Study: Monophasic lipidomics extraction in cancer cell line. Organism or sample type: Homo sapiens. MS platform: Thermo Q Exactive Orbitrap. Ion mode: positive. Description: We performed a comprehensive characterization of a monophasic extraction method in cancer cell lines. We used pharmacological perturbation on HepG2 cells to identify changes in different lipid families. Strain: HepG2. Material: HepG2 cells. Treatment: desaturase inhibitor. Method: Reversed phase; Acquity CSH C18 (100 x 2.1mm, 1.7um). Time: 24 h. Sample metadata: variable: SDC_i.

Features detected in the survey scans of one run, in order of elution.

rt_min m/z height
13.74 603.5347 1.2e6
13.74 912.8015 5.5e5
13.74 891.6838 4.8e5
13.74 917.6997 3.5e5
13.74 926.8185 2.5e5
13.74 864.7157 2.0e5
13.75 891.8844 1.2e6
13.75 708.6638 3.3e5
13.75 952.8327 2.2e5
13.75 931.9182 2.2e5
13.77 804.7807 1.7e6
13.77 905.9002 6.4e5
13.77 998.8156 5.9e5
13.77 996.8015 5.4e5
13.77 917.8992 5.2e5
13.77 601.5199 4.7e5
13.77 786.7707 3.0e5
13.77 792.7790 2.2e5
13.77 879.8840 1.9e5
13.78 908.7690 3.9e6
13.78 882.7531 2.1e6
13.78 830.7961 9.7e5
13.78 859.8595 3.3e5
13.78 490.4982 3.0e5
13.78 682.6473 2.6e5
13.78 873.8766 2.1e5
13.78 887.7129 2.0e5
13.79 934.7853 1.6e6
13.79 810.7522 4.5e5
13.79 516.5130 3.3e5
13.79 789.6367 2.5e5
13.79 885.8709 2.2e5
13.79 913.7260 2.1e5
13.79 914.7311 1.9e5
13.80 838.7837 3.2e6
13.80 815.6527 2.3e6
13.80 850.7800 1.4e6
13.80 773.6643 1.3e6
13.80 837.7725 1.3e6
13.80 852.8007 1.2e6
